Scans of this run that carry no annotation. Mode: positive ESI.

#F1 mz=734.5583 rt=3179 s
mz	rel_int
184.0021	1.000
185.0077	0.275
186.0082	0.116
350.2356	0.052

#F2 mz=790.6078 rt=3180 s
mz	rel_int
183.9990	0.252
524.3937	0.030
591.6089	0.098
604.7082	0.023
605.6217	0.264
649.5892	0.070
692.5772	0.061
731.6791	0.022
732.6372	1.000

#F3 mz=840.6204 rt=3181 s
mz	rel_int
629.7275	0.052
641.7210	0.057
653.6953	0.081
654.6476	0.162
655.6895	1.000
699.5599	0.171
742.7890	0.022
755.7422	0.027
780.6544	0.021
781.6426	0.059
782.7576	0.702
783.6910	0.022
823.0209	0.028

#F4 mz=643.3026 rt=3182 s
mz	rel_int
249.0851	0.030
251.2516	0.041
267.1776	0.411
268.2896	0.190
269.3018	0.152
340.1679	0.079
341.0268	0.023
341.9919	0.133
624.0672	0.059
625.4173	0.206
626.2942	1.000

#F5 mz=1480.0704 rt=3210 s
mz	rel_int
720.6594	0.417
721.6471	0.712
722.6522	0.492
732.7064	0.051
733.8219	0.040
734.6520	0.095
735.7680	0.118
736.8091	0.054
747.7498	0.027
758.6476	0.475
759.6533	1.000
760.7299	0.546
772.8932	0.081
773.7047	0.080
774.7863	0.093
903.7867	0.043
904.7062	0.034
905.7332	0.023
942.8451	0.053
943.8318	0.063
1421.2048	0.045

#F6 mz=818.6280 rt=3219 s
mz	rel_int
184.0321	0.549
469.8570	0.057
532.6234	0.045
605.6098	0.072
607.6828	0.440
618.7097	0.044
619.6194	0.039
631.6008	0.083
632.7321	0.105
633.6073	1.000
635.4876	0.080
636.4651	0.083
649.5912	0.147
677.5627	0.154
720.5775	0.256
736.7986	0.041
757.5128	0.031
758.5886	0.091
759.5668	0.560
760.6506	0.332
800.7195	0.241
801.6052	0.103

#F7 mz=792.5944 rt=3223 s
mz	rel_int
184.0426	0.688
605.6624	0.129
606.7110	0.215
607.6859	1.000
649.6614	0.053
650.6926	0.180
651.6601	0.640

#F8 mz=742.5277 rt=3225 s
mz	rel_int
95.0852	0.034
109.1011	0.020
119.0854	0.025
146.9816	0.280
184.0731	1.000
203.1796	0.023
313.2735	0.094
314.2769	0.139
315.2796	0.064
537.4871	0.137
559.4689	0.174
599.5038	0.027
600.5052	0.034
601.5096	0.293
683.4612	0.060
742.5347	0.026

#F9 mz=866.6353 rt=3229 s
mz	rel_int
361.1996	0.040
460.4564	0.033
479.5215	0.035
488.1974	0.029
517.5017	0.031
559.5131	0.028
643.9405	0.040
656.8295	0.102
668.7540	0.054
682.6780	0.182
684.6611	0.061
685.4868	0.030
720.6482	0.064
726.6068	0.036
780.7427	0.051
781.9189	0.042
782.7306	0.089
807.7557	0.099
808.5920	0.173
809.7495	1.000
832.6934	0.035
849.7914	0.172

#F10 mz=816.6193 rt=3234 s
mz	rel_int
123.9346	0.020
125.0004	0.040
147.9797	0.020
184.0731	1.000
265.2536	0.026
275.9709	0.029
321.7956	0.022
339.2863	0.032
379.1932	0.022
605.5516	0.152
631.5642	0.203
674.1901	0.023
675.5219	0.030
718.4890	0.132
756.4919	0.023
757.5013	0.035

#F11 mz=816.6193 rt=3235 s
mz	rel_int
183.9551	0.044
605.5915	0.206
629.5812	0.026
630.8221	0.052
631.6519	1.000
675.5524	0.094
718.5823	0.103
756.5508	0.026
757.5509	0.110
758.5966	0.086
798.7902	0.024

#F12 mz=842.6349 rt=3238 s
mz	rel_int
183.9748	0.292
631.5963	0.050
643.7287	0.025
655.6335	0.145
656.7542	0.182
657.6118	1.000
744.6356	0.057
755.6028	0.033
783.5195	0.147
784.6166	0.210
824.6762	0.032
825.6793	0.022

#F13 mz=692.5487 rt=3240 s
mz	rel_int
184.0129	1.000
185.0089	0.274
186.0141	0.113
451.3550	0.038
452.3655	0.038

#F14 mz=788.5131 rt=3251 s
mz	rel_int
120.9659	0.119
145.9977	0.020
164.0081	0.385
184.0731	0.728
185.0767	0.135
186.0774	0.104
339.2889	0.049
463.2213	0.034
603.5334	0.065
625.5178	0.207
647.4998	1.000
665.5111	0.036
690.4596	0.022
745.4772	0.310
788.5184	0.137

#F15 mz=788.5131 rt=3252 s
mz	rel_int
184.0006	0.180
184.9937	0.039
185.9985	0.028
603.6092	0.600
647.5898	1.000
665.5884	0.073
690.5619	0.043
729.5969	0.046
745.5623	0.999

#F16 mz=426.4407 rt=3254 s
mz	rel_int
111.0237	0.105
123.0661	0.130
185.0415	0.158
259.2891	0.379
263.2406	0.137
272.2288	0.115
287.3047	0.224
315.3049	0.208
339.3728	0.127
343.3779	0.097
351.7257	0.121
352.3662	0.153
363.2287	0.183
366.1578	0.103
370.4276	0.121
379.4642	0.166
383.3860	0.263
390.4002	0.206
392.2332	0.128
394.6799	0.092
409.4495	1.000
417.9505	0.150

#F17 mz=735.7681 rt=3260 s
mz	rel_int
183.9811	0.024
350.2181	0.314
361.2809	0.151
364.2537	0.040
368.3770	1.000
369.3997	0.988
376.2697	0.705
378.2737	0.049
387.2708	0.152
595.6219	0.029
718.5701	0.154

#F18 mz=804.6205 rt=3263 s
mz	rel_int
605.6094	1.000
621.5084	0.025
649.5502	0.058
745.5438	0.191
746.5948	0.260

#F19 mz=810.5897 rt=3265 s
mz	rel_int
184.0014	1.000
185.0135	0.183
185.9695	0.040
207.9567	0.024
603.6743	0.023
625.6072	0.101
626.6047	0.022
627.5962	0.036
629.7029	0.085
630.7359	0.057
647.6844	0.040
723.6528	0.020
750.5898	0.081
751.6442	0.085

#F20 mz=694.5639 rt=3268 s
mz	rel_int
184.0731	1.000
185.0767	0.267
186.0774	0.117

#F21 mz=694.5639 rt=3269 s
mz	rel_int
184.0122	1.000
184.9933	0.288
186.0007	0.119

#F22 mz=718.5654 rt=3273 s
mz	rel_int
184.0041	1.000
184.9716	0.199
185.9865	0.053
476.4219	0.026
477.3517	0.038
478.4918	0.020
577.5729	0.131

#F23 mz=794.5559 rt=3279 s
mz	rel_int
124.9996	0.069
146.9816	0.175
167.9796	0.021
184.0731	1.000
185.0766	0.188
186.0775	0.046
589.5179	0.051
611.4995	0.038

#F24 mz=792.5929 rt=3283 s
mz	rel_int
184.0080	1.000
605.6013	0.046
606.6134	0.083
607.6099	0.309
651.5850	0.979

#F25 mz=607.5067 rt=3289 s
mz	rel_int
135.0640	0.035
169.1551	0.026
171.1043	0.029
173.0717	0.028
197.1575	0.025
199.1381	0.036
225.0913	0.027
239.1851	0.029
261.3019	0.053
265.2347	0.050
266.2573	0.033
267.2499	0.033
268.3245	0.024
277.2725	0.050
279.2339	1.000
281.2963	0.029
291.2071	0.037
309.3136	0.054
533.5480	0.039
547.5306	0.025
551.4050	0.259
589.6006	0.211

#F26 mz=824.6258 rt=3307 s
mz	rel_int
183.9836	0.903
184.9791	0.179
262.0145	0.034
366.4051	0.053
389.3796	0.034
463.9004	0.077
603.5506	0.034
611.7973	0.068
625.6187	0.321
627.5677	0.046
637.6914	0.073
639.6376	1.000
641.5984	0.046
683.7177	0.058
723.6559	0.074
726.6478	0.045
742.7017	0.275
764.6700	0.038
765.6292	0.430
766.6990	0.599
806.8025	0.289
807.6215	0.057

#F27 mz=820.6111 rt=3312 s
mz	rel_int
184.0093	1.000
184.9890	0.258
185.9573	0.091
637.6710	0.026
738.6283	0.040
761.5536	0.130

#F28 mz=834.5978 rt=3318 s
mz	rel_int
184.0156	1.000
552.5394	0.023
609.7271	0.022
649.6474	0.102
650.6155	0.021
651.6646	0.092
747.6190	0.240
774.7469	0.097
775.6484	0.451
776.7911	0.023
816.7620	0.024

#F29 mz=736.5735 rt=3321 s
mz	rel_int
124.9996	0.027
184.0730	1.000
185.0766	0.247
186.0773	0.104

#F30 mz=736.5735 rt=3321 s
mz	rel_int
183.9935	1.000
184.9872	0.270
186.0332	0.107

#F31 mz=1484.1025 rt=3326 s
mz	rel_int
584.0200	0.063
692.6550	0.089
707.9862	0.046
716.7224	0.289
718.7880	1.000
720.6857	0.191
730.8125	0.106
742.7642	0.380
744.8739	0.105
747.7050	0.046
749.9052	0.048
750.6997	0.055
766.7620	0.362
768.7300	0.828
776.6825	0.074
780.6636	0.271
795.0188	0.100
840.6847	0.089
949.8875	0.066
951.8101	0.046
1116.7863	0.108
1425.3137	0.254

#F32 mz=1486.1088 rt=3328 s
mz	rel_int
561.6824	0.076
667.7150	0.039
693.6940	0.029
716.6598	0.034
718.6857	0.959
730.7092	0.032
732.7655	0.222
734.6808	0.028
742.7040	0.169
743.8157	0.126
744.7698	0.289
756.7801	0.057
768.6067	1.000
769.3394	0.053
770.8419	0.045
782.7599	0.342
794.8495	0.057
841.7902	0.065
853.9446	0.038
892.7583	0.063
951.8358	0.030
1427.0902	0.114

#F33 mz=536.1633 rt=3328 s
mz	rel_int
147.0655	0.168
149.0447	0.521
167.0553	0.058
207.0321	0.022
221.0842	0.150
223.0635	0.098
225.0428	0.048
239.0948	0.039
281.0509	1.000
299.0615	0.656
326.9657	0.170
341.0175	0.149
344.9763	0.210
355.0699	0.027
359.0283	0.100
415.0365	0.336

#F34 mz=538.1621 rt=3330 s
mz	rel_int
147.0654	0.281
149.0447	0.816
150.0436	0.117
151.0414	0.221
167.0552	0.091
221.0842	0.163
223.0669	0.118
281.0509	0.917
282.0514	0.414
283.0482	1.000
299.0613	0.591
300.0618	0.268
301.0588	0.680
326.9643	0.085
328.9628	0.258
341.0170	0.082
343.0154	0.194
344.9753	0.127
346.9736	0.276
361.0255	0.145
416.0370	0.083
417.0345	0.551

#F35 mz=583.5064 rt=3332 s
mz	rel_int
131.0835	0.042
149.0840	0.041
175.1657	0.038
187.1728	0.041
189.2132	0.041
201.1353	0.061
203.2497	0.089
259.2407	0.038
261.3136	0.057
267.3331	0.072
269.2340	0.228
271.2373	0.050
277.2537	0.067
279.2855	1.000
285.2765	0.175
287.2130	0.047
305.3224	0.043
425.4885	0.053
491.5536	0.203
509.6045	0.080
547.7013	0.040
565.6317	0.356

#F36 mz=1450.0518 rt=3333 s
mz	rel_int
361.3022	0.119
362.2668	0.070
363.2448	0.021
364.1859	0.376
365.2820	0.176
583.5495	0.079
584.6293	0.124
585.5589	0.048
690.6140	0.047
706.7074	0.032
707.5823	0.042
716.5457	0.030
723.5787	0.039
724.6072	0.688
725.5558	1.000
726.6154	0.598
734.8024	0.027
744.6774	0.032
760.6733	0.067
946.9391	0.090
947.7883	0.209
948.7941	0.248

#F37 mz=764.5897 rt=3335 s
mz	rel_int
124.9996	0.025
184.0730	1.000
185.0766	0.448
186.0774	0.444
187.0811	0.112

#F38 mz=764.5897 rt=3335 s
mz	rel_int
184.0241	1.000
184.9939	0.578
186.0359	0.625
187.0122	0.118
623.6771	0.021
705.4966	0.138
706.2295	0.027

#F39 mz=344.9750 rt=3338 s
mz	rel_int
167.0617	0.251
177.1524	0.190
189.0917	1.000
329.0180	0.487

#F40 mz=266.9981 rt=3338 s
mz	rel_int
224.9785	1.000

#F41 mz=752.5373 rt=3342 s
mz	rel_int
93.0692	0.038
95.0846	0.068
121.0994	0.056
258.9452	0.041
267.2858	0.054
293.3027	0.043
326.0255	0.037
361.2720	0.128
362.2763	0.252
363.2812	0.104
364.2586	0.115
365.2655	0.157
387.2882	0.584
388.2922	1.000
389.2946	0.744
390.2737	0.055
391.2794	0.085
399.9133	0.040
513.3204	0.037
655.8769	0.038
693.4805	0.057
727.5961	0.039

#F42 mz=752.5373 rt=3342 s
mz	rel_int
266.3117	0.037
361.3136	0.064
362.3914	0.130
363.3751	0.077
364.3260	0.714
365.3067	1.000
366.3086	0.498
387.3227	0.224
388.3536	0.476
389.3559	0.342
390.3481	0.305
391.3307	0.572
392.3510	0.288
611.7203	0.108
734.6663	0.429

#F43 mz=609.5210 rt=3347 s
mz	rel_int
135.1101	0.039
157.0089	0.035
197.2102	0.044
203.1955	0.037
213.1780	0.033
215.1697	0.034
261.2496	0.036
269.2574	0.072
271.2806	0.033
277.2235	0.098
279.2172	1.000
285.2085	0.073
287.2943	0.052
303.2865	0.038
305.2465	0.253
311.2971	0.099
313.3217	0.039
355.1766	0.188
517.5558	0.072
535.5161	0.052
573.6973	0.044
591.6729	0.378

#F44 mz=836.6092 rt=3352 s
mz	rel_int
183.9684	1.000
184.9526	0.115
186.0765	0.024
651.6045	0.258

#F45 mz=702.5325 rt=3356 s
mz	rel_int
337.3300	0.133
338.3098	0.260
339.3089	0.176
363.4026	0.029
364.3199	0.695
365.3061	1.000
366.2998	0.595
561.6194	0.099
684.6387	0.268

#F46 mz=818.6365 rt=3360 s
mz	rel_int
184.0176	0.718
255.2065	0.024
309.2589	0.022
552.4308	0.021
619.6218	0.045
631.9015	0.038
632.8002	0.041
633.6439	0.227
635.6317	0.050
677.6228	0.096
695.7172	0.026
759.4667	0.256
760.7269	1.000

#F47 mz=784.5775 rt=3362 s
mz	rel_int
184.0072	0.042
599.6713	0.028
600.6148	0.135
601.6016	0.063
723.7005	0.091
724.6308	1.000
725.5044	0.418

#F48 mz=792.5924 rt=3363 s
mz	rel_int
183.9810	1.000
478.2931	0.045
504.3799	0.171
505.3638	0.042
524.3936	0.020
552.3409	0.043
605.5911	0.092
606.5754	0.163
607.5811	0.701
609.6510	0.020
651.5344	0.712
663.7431	0.074
664.6390	0.071
694.5656	0.021
732.5652	0.205
733.5811	0.716
734.5496	0.027
748.5173	0.023
774.6924	0.026

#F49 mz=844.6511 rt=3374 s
mz	rel_int
184.0897	0.065
504.6090	0.025
560.3619	0.024
588.3928	0.022
659.7726	0.198
660.5475	0.029
661.6336	0.043
703.6637	0.108
746.6913	0.027
784.9371	0.112
785.6685	0.632
786.7043	1.000
826.7876	0.046

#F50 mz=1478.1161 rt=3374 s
mz	rel_int
692.6724	0.194
693.8790	0.115
717.4016	0.046
718.6249	1.000
719.7769	0.788
732.6602	0.159
733.9244	0.081
734.8024	0.050
744.7937	0.103
745.8105	0.052
749.5076	0.041
760.7167	0.704
761.6676	0.597
774.7478	0.150
775.7563	0.138
786.8040	0.092
787.6838	0.105
902.1141	0.039
943.9310	0.101
944.8237	0.120
970.9211	0.061
1420.1172	0.113

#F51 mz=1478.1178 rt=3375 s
mz	rel_int
692.5964	0.111
716.6823	0.029
717.9947	0.105
718.6434	1.000
732.7650	0.064
734.6390	0.077
744.5516	0.061
760.7166	0.852
761.5753	0.046
762.8473	0.021
774.6512	0.196
786.8296	0.060
788.9133	0.025
901.8412	0.025
943.7607	0.105
1419.0990	0.061

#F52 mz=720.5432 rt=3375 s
mz	rel_int
124.9994	0.030
184.0730	1.000
185.0768	0.146
186.0775	0.058
579.5252	0.117

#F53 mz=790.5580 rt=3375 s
mz	rel_int
124.9997	0.051
146.9816	0.079
184.0731	1.000
185.0767	0.361
186.0774	0.316
187.0812	0.066
279.2697	0.022
731.4985	0.033

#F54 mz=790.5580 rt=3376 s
mz	rel_int
183.9987	0.173
185.0052	0.076
185.9993	0.053
605.6246	1.000
731.5762	0.167

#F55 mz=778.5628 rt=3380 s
mz	rel_int
387.3546	0.185
388.3646	0.364
389.3988	0.253
390.3646	0.701
391.3474	1.000
392.3553	0.496
593.6525	0.030
637.6745	0.976
719.6555	0.045
759.8122	0.049
760.7086	0.246

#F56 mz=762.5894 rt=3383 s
mz	rel_int
184.0246	1.000
184.9933	0.268
185.9792	0.097
378.3113	0.118
385.2807	0.036

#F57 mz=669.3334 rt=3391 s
mz	rel_int
277.3034	0.123
295.3035	1.000
296.3025	0.026
340.0183	0.365
651.5042	0.178
652.3946	0.771
653.3406	0.026

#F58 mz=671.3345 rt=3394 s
mz	rel_int
279.3178	0.025
295.2961	0.476
297.2866	0.248
340.0338	0.117
340.9715	0.067
342.0638	0.182
651.6384	0.021
652.8694	0.091
654.2842	1.000

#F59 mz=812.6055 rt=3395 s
mz	rel_int
183.9959	1.000
184.9798	0.178
751.6885	0.025
752.5853	0.109
753.5936	0.024

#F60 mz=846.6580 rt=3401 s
mz	rel_int
184.0343	0.407
562.4364	0.036
564.3909	0.060
639.7206	0.053
661.7267	1.000
663.6524	0.107
677.7174	0.041
705.6972	0.083
723.8784	0.036
764.7713	0.035
782.7625	0.168
783.5499	0.111
786.7891	0.063
787.7042	0.808
788.7509	0.588
789.6527	0.050
808.6858	0.117
809.6916	0.045
810.8648	0.049
818.2184	0.038
828.8100	0.186
829.7043	0.062

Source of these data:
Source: Homo sapiens
Instrument: LTQ Orbitrap Velos
Preparation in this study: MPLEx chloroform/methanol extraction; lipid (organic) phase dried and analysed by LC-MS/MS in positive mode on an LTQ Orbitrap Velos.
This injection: material: Calu-3 2B4 cells; treatment: MERS-CoV delta16 mutant infection; time: 7 hours; method: lipidomics, positive mode
Title: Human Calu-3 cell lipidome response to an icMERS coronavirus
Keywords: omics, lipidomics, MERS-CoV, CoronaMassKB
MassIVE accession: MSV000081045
